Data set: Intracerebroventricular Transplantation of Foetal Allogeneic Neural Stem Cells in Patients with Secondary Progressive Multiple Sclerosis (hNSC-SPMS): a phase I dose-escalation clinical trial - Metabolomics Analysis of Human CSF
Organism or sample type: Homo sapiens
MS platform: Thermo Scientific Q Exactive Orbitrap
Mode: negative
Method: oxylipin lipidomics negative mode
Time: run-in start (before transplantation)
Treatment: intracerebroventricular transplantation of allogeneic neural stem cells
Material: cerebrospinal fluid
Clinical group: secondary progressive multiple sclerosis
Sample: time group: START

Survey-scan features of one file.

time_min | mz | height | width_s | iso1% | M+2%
4.54 | 289.9370 | 3.2e4 | 18 | - | -
4.54 | 153.0660 | 2.4e4 | 18 | - | -
4.55 | 341.2698 | 6.0e4 | 3 | 25 | -
4.55 | 173.0298 | 2.0e4 | 18 | - | -
4.55 | 789.4228 | 2.3e4 | 3 | - | -
4.55 | 148.8204 | 2.1e4 | 3 | - | -
4.55 | 136.0505 | 2.1e4 | 19 | - | -
4.56 | 303.9889 | 2.8e4 | 18 | - | -
4.56 | 229.1806 | 2.0e4 | 7 | - | -
4.57 | 358.9937 | 4.9e4 | 8 | - | -
4.57 | 485.0202 | 2.6e4 | 2 | - | -
4.57 | 164.9265 | 2.4e4 | 19 | - | -
4.57 | 179.0557 | 2.6e4 | 2 | - | -
4.57 | 405.0349 | 2.4e4 | 4 | - | -
4.58 | 407.2571 | 1.6e5 | 2 | 20 | 34
4.58 | 173.0810 | 3.5e4 | 19 | - | -
4.58 | 173.1174 | 3.0e4 | 19 | - | -
4.59 | 409.2728 | 8.5e4 | 2 | 25 | 38
4.59 | 226.0066 | 3.5e4 | 8 | - | -
4.59 | 524.0624 | 2.5e4 | 3 | - | -
4.59 | 373.1632 | 2.7e4 | 5 | - | -
4.60 | 305.1760 | 2.0e5 | 8 | 21 | -
4.60 | 503.2863 | 3.0e4 | 2 | - | -
4.61 | 307.0473 | 4.3e4 | 4 | - | -
4.61 | 583.4333 | 3.3e4 | 3 | 30 | -
4.61 | 233.0281 | 2.7e4 | 4 | - | -
4.61 | 291.0162 | 2.2e4 | 4 | - | -
4.61 | 153.1023 | 2.6e4 | 18 | - | -
4.61 | 295.2281 | 2.2e4 | 9 | - | -
4.62 | 407.1454 | 1.9e5 | 2 | 21 | 31
4.62 | 300.0432 | 1.4e5 | 2 | - | -
4.62 | 316.0571 | 7.7e4 | 3 | - | -
4.62 | 425.0713 | 6.4e4 | 2 | 27 | -
4.62 | 317.0542 | 5.9e4 | 3 | - | -
4.62 | 301.0405 | 4.5e4 | 3 | - | -
4.62 | 424.0744 | 4.4e4 | 2 | - | -
4.62 | 588.3312 | 4.3e4 | 3 | 37 | -
4.62 | 524.2781 | 3.7e4 | 2 | - | -
4.62 | 365.0347 | 2.9e4 | 3 | - | -
4.62 | 564.3579 | 2.6e4 | 3 | - | -
4.62 | 199.1698 | 2.3e4 | 6 | - | -
4.63 | 243.1965 | 1.0e5 | 2 | 17 | -
4.63 | 433.0120 | 8.4e4 | 5 | - | -
4.63 | 479.0176 | 4.8e4 | 2 | - | -
4.63 | 143.0452 | 4.6e4 | 19 | - | -
4.63 | 571.1117 | 2.2e4 | 17 | - | -
4.63 | 435.0092 | 1.9e4 | 6 | - | -
4.63 | 107.0237 | 1.9e4 | 18 | - | -
4.63 | 138.0549 | 3.1e4 | 19 | - | -
4.63 | 125.0708 | 2.6e4 | 19 | - | -
4.63 | 182.0815 | 2.5e4 | 18 | - | -
4.63 | 159.0086 | 2.3e4 | 3 | - | -
4.64 | 645.0661 | 2.3e5 | 2 | 55 | 37
4.64 | 418.9586 | 1.0e5 | 2 | 29 | 27
4.64 | 689.0929 | 7.4e4 | 2 | 55 | 41
4.64 | 759.0438 | 6.5e4 | 3 | 64 | 57
4.64 | 713.0532 | 3.4e4 | 3 | 46 | 40
4.64 | 667.0485 | 1.1e5 | 2 | 56 | 41
4.64 | 205.1592 | 6.0e4 | 2 | - | -
4.64 | 576.9977 | 4.4e4 | 2 | 50 | 37
4.64 | 581.0497 | 4.0e4 | 3 | 51 | -
4.64 | 683.0928 | 3.1e4 | 2 | 61 | -
4.64 | 662.0561 | 2.9e4 | 2 | 67 | -
4.64 | 204.9399 | 2.5e4 | 18 | - | -
4.64 | 569.0678 | 2.0e4 | 4 | - | -
4.64 | 373.0635 | 1.9e4 | 11 | - | -
4.65 | 283.2644 | 4.8e4 | 23 | - | -
4.65 | 323.1902 | 3.9e4 | 4 | - | -
4.65 | 403.1770 | 3.2e4 | 3 | - | -
4.66 | 499.0722 | 4.2e4 | 4 | 38 | -
4.66 | 227.2013 | 2.8e4 | 5 | - | -
4.66 | 169.0973 | 2.6e4 | 19 | - | -
4.66 | 132.9223 | 2.2e4 | 18 | - | -
4.66 | 403.0922 | 5.3e4 | 2 | 27 | -
4.66 | 564.3311 | 4.2e4 | 2 | 35 | -
4.66 | 449.0979 | 2.5e4 | 3 | - | -
4.66 | 164.8177 | 2.1e4 | 4 | - | -
4.67 | 583.1196 | 2.9e5 | 2 | 51 | 33
4.67 | 241.0389 | 2.0e5 | 3 | - | -
4.67 | 573.0909 | 1.5e5 | 3 | 46 | 65
4.67 | 537.1142 | 5.6e4 | 3 | 42 | 26
4.67 | 627.1466 | 3.8e4 | 2 | 58 | -
4.67 | 379.1891 | 3.6e4 | 3 | - | -
4.67 | 436.2552 | 3.2e4 | 4 | - | -
4.67 | 243.0356 | 2.0e4 | 4 | - | -
4.67 | 222.6823 | 2.0e4 | 3 | - | -
4.68 | 523.0622 | 5.2e4 | 4 | - | -
4.68 | 317.0370 | 5.2e4 | 3 | - | -
4.68 | 242.0378 | 2.8e4 | 2 | - | -
4.68 | 505.0518 | 7.9e4 | 6 | - | -
4.68 | 121.0283 | 5.5e4 | 20 | - | -
4.68 | 160.8918 | 3.8e4 | 19 | - | -
4.68 | 399.2753 | 3.6e4 | 2 | - | -
4.68 | 507.0495 | 3.0e4 | 6 | - | -
4.68 | 436.9707 | 2.1e4 | 2 | - | -
4.68 | 183.0111 | 2.0e4 | 8 | - | -
4.69 | 527.0208 | 5.2e4 | 2 | 43 | 33
4.69 | 165.0183 | 2.0e4 | 3 | - | -
4.70 | 495.0491 | 2.7e5 | 2 | 40 | 22
4.70 | 115.9194 | 2.3e5 | 19 | - | -
4.70 | 299.2593 | 2.1e5 | 3 | 18 | -
4.70 | 449.0435 | 9.3e4 | 3 | 33 | 24
4.70 | 485.0202 | 5.0e4 | 2 | 36 | 53
4.70 | 461.1587 | 3.3e4 | 6 | - | -
4.70 | 367.2455 | 2.8e4 | 7 | - | -
4.70 | 192.9282 | 2.2e4 | 18 | - | -
4.70 | 560.3807 | 2.1e4 | 2 | - | -
4.71 | 259.1190 | 5.6e4 | 2 | - | -
4.71 | 361.1668 | 4.1e4 | 3 | - | -
4.71 | 389.0412 | 4.1e4 | 9 | 35 | -
4.71 | 345.2286 | 2.1e4 | 2 | - | -
4.72 | 393.1720 | 1.8e5 | 9 | 25 | -
4.72 | 493.0698 | 1.5e5 | 3 | 40 | 24
4.72 | 653.3021 | 3.2e4 | 3 | - | -
4.72 | 367.2162 | 2.2e4 | 3 | - | -
4.73 | 383.1431 | 4.7e4 | 8 | - | -
4.73 | 483.0410 | 3.4e4 | 2 | - | -
4.73 | 411.1579 | 3.2e4 | 18 | - | -
4.73 | 116.9196 | 3.0e4 | 19 | - | -
4.73 | 161.8931 | 2.2e4 | 19 | - | -
4.74 | 499.0722 | 5.1e4 | 3 | 47 | 62
4.74 | 509.1004 | 3.9e4 | 3 | 47 | -
4.74 | 333.1380 | 3.3e4 | 4 | - | -
4.74 | 242.9433 | 1.9e4 | 18 | - | -
4.75 | 163.0868 | 1.9e4 | 18 | - | -
4.76 | 523.0622 | 3.0e5 | 2 | 45 | 29
4.76 | 379.1435 | 2.1e4 | 4 | - | -
4.77 | 331.2127 | 4.6e4 | 2 | - | -
4.77 | 451.0228 | 2.4e4 | 2 | - | -
4.77 | 295.0318 | 2.3e4 | 3 | - | -
4.77 | 271.2281 | 1.1e5 | 7 | 15 | -
4.77 | 525.0412 | 7.9e4 | 2 | 44 | 33
4.77 | 649.0893 | 4.4e4 | 2 | 50 | 75
4.77 | 571.0471 | 2.8e4 | 2 | - | -
4.77 | 379.2685 | 2.4e4 | 17 | - | -
4.77 | 595.1009 | 2.2e4 | 2 | 61 | -
4.78 | 659.1183 | 1.2e5 | 2 | 58 | 41
4.78 | 635.4259 | 4.6e4 | 3 | - | -
4.78 | 585.4487 | 2.5e4 | 3 | - | -
4.78 | 434.9911 | 2.5e4 | 2 | - | -
4.79 | 522.0833 | 2.7e4 | 3 | 47 | -
4.79 | 583.0290 | 2.6e4 | 2 | - | -
4.79 | 331.0528 | 2.6e5 | 3 | 18 | 17
4.79 | 493.1243 | 1.4e5 | 2 | 38 | 26
4.79 | 685.1160 | 7.8e4 | 2 | - | -
4.79 | 443.0627 | 5.0e4 | 2 | - | -
4.79 | 671.4164 | 4.3e4 | 1 | - | -
4.79 | 453.0916 | 3.4e4 | 1 | - | -
4.80 | 313.0423 | 2.5e5 | 2 | - | -
4.80 | 407.0865 | 1.9e5 | 2 | 20 | -
4.80 | 339.2906 | 7.4e4 | 2 | - | -
4.80 | 317.1970 | 6.7e4 | 1 | - | -
4.80 | 686.1165 | 5.6e4 | 1 | - | -
4.80 | 359.0474 | 3.3e4 | 1 | - | -
4.80 | 407.1567 | 2.3e4 | 1 | - | -
4.80 | 527.0204 | 1.4e5 | 3 | - | -
4.80 | 599.0598 | 8.0e4 | 1 | - | -
4.80 | 356.1869 | 5.9e4 | 1 | - | -
4.81 | 297.2437 | 1.4e5 | 2 | - | -
4.82 | 206.9959 | 3.1e5 | 3 | - | -
4.82 | 118.9611 | 2.6e5 | 2 | - | -
4.82 | 431.0329 | 2.0e5 | 3 | - | -
4.82 | 613.0763 | 2.0e5 | 3 | - | -
4.82 | 147.0291 | 1.7e5 | 3 | - | -
4.82 | 422.1904 | 1.5e5 | 27 | - | -
4.82 | 565.1627 | 1.4e5 | 3 | - | -
4.82 | 224.6721 | 1.4e5 | 3 | - | -
4.82 | 240.6676 | 1.3e5 | 3 | - | -
4.83 | 169.0336 | 2.2e5 | 3 | - | -
4.83 | 221.0486 | 2.2e5 | 2 | - | -
4.83 | 227.0037 | 2.0e5 | 3 | - | -
4.83 | 223.6762 | 1.7e5 | 3 | - | -
4.83 | 137.0263 | 1.6e5 | 4 | - | -
4.83 | 109.0394 | 1.5e5 | 2 | - | -
4.83 | 207.0867 | 1.4e5 | 3 | - | -
4.83 | 140.0706 | 9.7e4 | 70 | - | -
4.83 | 357.0139 | 2.5e5 | 4 | - | -
4.83 | 226.0067 | 2.1e5 | 3 | - | -
4.83 | 243.0353 | 1.4e5 | 3 | - | -
4.83 | 133.9847 | 1.2e5 | 2 | - | -
4.83 | 433.0117 | 1.1e5 | 4 | - | -
4.83 | 153.0022 | 7.5e4 | 3 | - | -
4.84 | 446.0849 | 2.3e5 | 3 | - | -
4.84 | 503.0670 | 1.9e5 | 1 | - | -
4.84 | 242.0385 | 1.8e5 | 3 | - | -
4.84 | 103.0387 | 1.7e5 | 21 | - | -
4.84 | 449.0442 | 1.6e5 | 4 | - | -
4.84 | 282.9947 | 1.5e5 | 5 | - | -
4.84 | 450.0618 | 1.4e5 | 3 | - | -
4.84 | 158.9776 | 1.2e5 | 3 | - | -
4.84 | 325.2168 | 9.8e4 | 2 | - | -
4.84 | 271.0127 | 2.2e5 | 2 | - | -
4.84 | 347.0112 | 1.5e5 | 2 | - | -
4.84 | 300.0436 | 1.2e5 | 5 | - | -
4.85 | 287.0619 | 1.2e5 | 3 | - | -
4.85 | 171.0265 | 1.2e5 | 4 | - | -
4.85 | 171.1018 | 8.0e4 | 26 | - | -
4.85 | 729.1796 | 7.7e4 | 2 | - | -
4.85 | 307.0348 | 8.8e4 | 2 | - | -
4.85 | 567.1426 | 6.7e4 | 2 | - | -
4.85 | 447.3329 | 6.0e4 | 2 | - | -
4.86 | 521.0826 | 6.6e4 | 2 | - | -
4.86 | 143.0702 | 5.6e4 | 26 | - | -
4.86 | 265.1477 | 9.9e4 | 6 | - | -
4.86 | 157.0860 | 5.4e4 | 25 | - | -
4.87 | 315.0579 | 2.9e5 | 3 | 13 | -
4.87 | 423.0740 | 2.0e5 | 3 | 24 | 41
4.87 | 269.0341 | 7.4e4 | 3 | - | -
4.87 | 506.0515 | 6.5e4 | 2 | - | -
4.87 | 614.0767 | 6.0e4 | 2 | - | -
4.87 | 661.0265 | 5.8e4 | 2 | - | -
4.87 | 162.8926 | 5.7e4 | 25 | - | -
4.87 | 659.0820 | 5.0e4 | 2 | - | -
4.87 | 527.0198 | 3.9e4 | 2 | - | -
4.87 | 524.0620 | 3.8e4 | 2 | - | -
4.87 | 730.1792 | 3.7e4 | 24 | - | -
4.87 | 108.0441 | 3.1e4 | 24 | - | -
4.87 | 195.0145 | 2.8e4 | 2 | - | -
4.87 | 659.0272 | 7.4e4 | 2 | - | -
4.87 | 593.1225 | 7.2e4 | 24 | - | -
4.87 | 439.1528 | 3.2e4 | 3 | - | -
4.88 | 299.2588 | 1.2e5 | 3 | - | -
4.88 | 289.1659 | 8.2e4 | 2 | - | -
4.88 | 657.1582 | 7.4e4 | 15 | 41 | -
4.88 | 215.1284 | 2.9e4 | 3 | - | -
4.88 | 743.1399 | 2.8e4 | 18 | - | -
4.88 | 365.2694 | 2.8e4 | 2 | - | -
4.88 | 134.8935 | 2.7e4 | 4 | - | -
4.88 | 168.0188 | 2.7e4 | 2 | - | -
4.88 | 425.0538 | 2.6e4 | 9 | - | -
4.88 | 300.0253 | 1.6e5 | 3 | - | -
4.88 | 249.1493 | 7.4e4 | 3 | - | -
4.88 | 586.9878 | 4.5e4 | 3 | 53 | -
4.88 | 379.2686 | 3.7e4 | 14 | - | -
4.88 | 508.0308 | 2.8e4 | 4 | - | -
4.88 | 117.0180 | 2.4e4 | 6 | - | -
4.88 | 226.0109 | 2.4e4 | 3 | - | -
4.89 | 451.0579 | 4.6e4 | 3 | - | -
4.89 | 429.2973 | 3.6e4 | 4 | - | -
4.89 | 512.2372 | 2.9e4 | 24 | - | -
4.89 | 168.1021 | 2.6e4 | 24 | - | -
4.89 | 249.9782 | 2.5e4 | 23 | - | -
4.89 | 160.8918 | 4.2e4 | 24 | - | -
4.89 | 105.0444 | 3.3e4 | 3 | - | -
4.89 | 249.1861 | 3.0e4 | 2 | - | -
4.89 | 183.0767 | 2.8e4 | 6 | - | -
4.89 | 509.0644 | 2.4e4 | 2 | - | -
4.89 | 199.0971 | 2.2e4 | 22 | - | -
4.89 | 367.2450 | 2.0e4 | 12 | - | -
4.90 | 222.6784 | 1.9e5 | 2 | - | -
4.90 | 483.0408 | 7.5e4 | 3 | 44 | 57
4.90 | 187.0969 | 5.0e4 | 14 | - | -
4.90 | 154.0500 | 2.4e4 | 4 | - | -
4.90 | 204.9400 | 2.2e4 | 23 | - | -
4.90 | 285.2072 | 2.1e4 | 12 | - | -
4.91 | 337.2058 | 1.6e5 | 3 | 19 | -
4.91 | 216.1237 | 3.2e4 | 24 | - | -
4.91 | 107.0237 | 2.8e4 | 6 | - | -
4.91 | 241.1192 | 2.4e4 | 5 | - | -
4.91 | 257.2123 | 2.4e4 | 4 | - | -
4.91 | 215.1646 | 2.0e4 | 3 | - | -
4.91 | 212.1287 | 1.9e4 | 12 | - | -
4.91 | 597.0810 | 1.9e5 | 2 | 46 | 39
4.91 | 166.0864 | 3.6e4 | 25 | - | -
4.91 | 566.3464 | 3.4e4 | 3 | - | -
4.91 | 161.8931 | 2.4e4 | 23 | - | -
4.91 | 158.0812 | 2.1e4 | 5 | - | -
4.92 | 123.0551 | 5.2e4 | 25 | - | -
4.92 | 155.0816 | 3.9e4 | 25 | - | -
4.92 | 571.1117 | 1.9e4 | 14 | - | -
4.92 | 275.1504 | 8.4e4 | 2 | - | -
4.92 | 369.3010 | 5.6e4 | 3 | - | -
4.92 | 151.0502 | 4.0e4 | 25 | - | -
4.93 | 407.1874 | 1.1e5 | 9 | 23 | -
4.93 | 467.1236 | 6.5e4 | 4 | 41 | -
4.93 | 445.3170 | 4.0e4 | 3 | - | -
4.93 | 520.3855 | 2.0e4 | 2 | - | -
4.94 | 491.0904 | 3.5e4 | 3 | - | -
4.94 | 165.0657 | 2.8e4 | 9 | - | -
4.94 | 509.1006 | 2.6e5 | 2 | 42 | 24
4.94 | 499.0722 | 2.6e5 | 2 | 32 | 57
4.94 | 540.3310 | 2.5e5 | 2 | 25 | -
4.94 | 301.0058 | 2.3e5 | 3 | - | -
4.94 | 645.0661 | 2.1e5 | 2 | 44 | 30
4.94 | 419.0509 | 1.9e5 | 3 | 33 | -
4.94 | 441.0328 | 1.3e5 | 2 | 29 | 24
4.94 | 343.0527 | 1.1e5 | 3 | 21 | -
4.94 | 553.1272 | 1.0e5 | 3 | 41 | 26
4.94 | 228.9658 | 8.4e4 | 3 | - | -
4.94 | 635.0368 | 7.8e4 | 2 | 42 | 61
4.94 | 271.0131 | 5.0e4 | 2 | - | -
4.94 | 377.0387 | 4.6e4 | 2 | - | -
4.94 | 302.0051 | 4.3e4 | 3 | - | -
4.94 | 667.0476 | 3.6e4 | 2 | 53 | -
4.94 | 347.0113 | 3.6e4 | 2 | - | -
4.94 | 608.3180 | 3.2e4 | 2 | - | -
4.94 | 567.1429 | 2.9e4 | 2 | - | -
4.94 | 337.2154 | 2.9e4 | 2 | - | -
4.94 | 510.0096 | 2.9e4 | 2 | - | -
4.94 | 526.0909 | 2.8e4 | 1 | - | -
4.94 | 418.9587 | 2.6e4 | 2 | - | -
4.94 | 397.1588 | 2.6e4 | 10 | - | -
4.94 | 713.0537 | 2.3e4 | 2 | - | -
4.94 | 131.0337 | 2.1e4 | 18 | - | -
4.94 | 577.0881 | 2.0e4 | 2 | - | -
4.95 | 347.2440 | 1.0e5 | 2 | 22 | -
4.95 | 509.0086 | 5.2e4 | 2 | - | -
4.95 | 137.0709 | 5.1e4 | 25 | - | -
4.95 | 409.1359 | 2.9e4 | 3 | - | -
4.95 | 689.0922 | 2.3e4 | 3 | - | -
4.96 | 583.0291 | 6.0e4 | 3 | 48 | 33
4.96 | 647.1082 | 2.9e4 | 2 | 66 | -
4.96 | 270.2155 | 2.0e4 | 17 | - | -
4.97 | 261.1345 | 9.4e4 | 2 | 17 | -
4.97 | 341.2063 | 4.0e4 | 9 | - | -
4.97 | 573.0910 | 2.2e4 | 4 | - | -
4.98 | 307.1951 | 7.0e4 | 3 | - | -
4.98 | 635.4256 | 4.3e4 | 4 | - | -
4.98 | 585.4486 | 2.4e4 | 4 | - | -
4.99 | 381.2318 | 7.6e4 | 3 | 27 | -
4.99 | 627.4957 | 2.4e4 | 4 | - | -
4.99 | 633.0582 | 2.0e4 | 2 | - | -
5.00 | 597.0812 | 1.4e5 | 3 | 56 | 33
5.00 | 309.0836 | 2.0e4 | 2 | - | -
5.00 | 423.0742 | 1.3e5 | 3 | 32 | 52
5.00 | 643.0867 | 5.3e4 | 3 | 50 | -
5.00 | 472.3280 | 4.0e4 | 3 | - | -
5.00 | 253.0750 | 2.0e4 | 2 | - | -
5.01 | 419.0509 | 2.8e5 | 2 | 31 | 17
5.01 | 343.0527 | 2.1e5 | 2 | 20 | 12
5.01 | 499.0722 | 1.9e5 | 3 | 38 | 68
5.01 | 441.0328 | 1.7e5 | 2 | 32 | 20
5.01 | 228.9658 | 1.4e5 | 2 | - | -
5.01 | 224.0322 | 1.1e5 | 6 | - | -
5.01 | 553.1274 | 9.0e4 | 2 | 42 | -
5.01 | 302.0051 | 7.4e4 | 2 | - | -
5.01 | 271.0132 | 7.3e4 | 2 | - | -
5.01 | 126.0548 | 6.0e4 | 26 | - | -
5.01 | 347.0114 | 5.5e4 | 2 | - | -
5.01 | 377.0390 | 4.9e4 | 3 | - | -
5.01 | 425.2582 | 4.8e4 | 3 | - | -
5.01 | 526.0911 | 3.2e4 | 2 | - | -
5.01 | 391.0920 | 2.8e4 | 2 | - | -
5.01 | 237.0438 | 2.2e4 | 2 | - | -
5.01 | 148.0506 | 2.1e4 | 23 | - | -
5.01 | 503.0668 | 2.1e4 | 2 | - | -
5.01 | 229.9650 | 2.0e4 | 2 | - | -
5.02 | 463.0957 | 2.6e5 | 2 | 38 | 23
5.02 | 255.2330 | 1.9e5 | 6 | 17 | -
5.02 | 544.3858 | 1.0e5 | 3 | 31 | -
5.02 | 593.4539 | 6.5e4 | 4 | 32 | -
5.02 | 303.0024 | 5.3e4 | 2 | - | -
5.02 | 446.1610 | 3.1e4 | 3 | - | -
5.02 | 303.9887 | 2.7e4 | 22 | - | -
5.02 | 469.2840 | 2.6e4 | 3 | - | -
5.02 | 464.2373 | 2.1e4 | 22 | - | -
5.02 | 389.0591 | 1.9e4 | 2 | - | -
5.02 | 347.2441 | 1.3e5 | 2 | 19 | -
5.02 | 283.2644 | 1.1e5 | 5 | 26 | -
5.02 | 227.2013 | 5.6e4 | 3 | - | -
5.02 | 299.2018 | 5.1e4 | 2 | - | -
5.02 | 323.2206 | 4.1e4 | 6 | - | -
5.02 | 337.2152 | 4.1e4 | 3 | - | -
5.02 | 281.2488 | 2.4e4 | 4 | - | -
5.02 | 241.2169 | 1.9e4 | 10 | - | -
5.03 | 566.3466 | 1.8e5 | 3 | 30 | -
5.03 | 226.0064 | 1.7e5 | 6 | 8 | -
5.03 | 451.0592 | 3.8e4 | 3 | - | -
5.03 | 247.1185 | 3.3e4 | 3 | - | -
5.03 | 208.9757 | 2.5e4 | 6 | - | -
5.03 | 351.2519 | 2.4e4 | 6 | - | -
5.03 | 634.3341 | 2.4e4 | 3 | - | -
5.04 | 653.4061 | 3.2e4 | 2 | - | -
5.04 | 674.1289 | 3.1e4 | 2 | - | -
5.04 | 125.0344 | 2.8e4 | 15 | - | -
5.04 | 182.0816 | 2.6e4 | 23 | - | -
5.04 | 127.0374 | 2.5e4 | 9 | - | -
5.04 | 393.1051 | 2.1e4 | 9 | - | -
5.04 | 192.9281 | 2.0e4 | 13 | - | -
5.04 | 433.0299 | 1.9e4 | 5 | - | -
5.04 | 647.1099 | 2.5e5 | 2 | 56 | 77
5.04 | 509.1005 | 1.1e5 | 4 | 42 | 25
5.04 | 613.0752 | 8.5e4 | 2 | 46 | 51
5.04 | 307.0473 | 7.0e4 | 2 | - | -
5.04 | 463.2341 | 6.2e4 | 26 | - | -
5.04 | 233.0280 | 3.5e4 | 2 | - | -
5.04 | 291.0162 | 3.5e4 | 3 | - | -
5.04 | 159.0086 | 3.4e4 | 2 | - | -
5.04 | 429.2857 | 2.9e4 | 3 | - | -
5.04 | 611.1330 | 2.7e4 | 4 | - | -
5.04 | 356.1868 | 2.4e4 | 2 | - | -
5.04 | 311.0630 | 2.3e4 | 5 | - | -
5.04 | 701.1654 | 2.1e4 | 2 | 58 | -
5.05 | 569.0678 | 1.4e5 | 3 | 44 | 29
5.05 | 375.0249 | 6.3e4 | 15 | - | -
5.05 | 433.0119 | 5.4e4 | 5 | 41 | 31
5.05 | 132.0556 | 2.0e4 | 22 | - | -
5.05 | 317.0546 | 1.9e4 | 7 | - | -
5.05 | 523.0624 | 2.7e5 | 2 | 43 | 26
5.05 | 559.0387 | 4.6e4 | 2 | 50 | 67
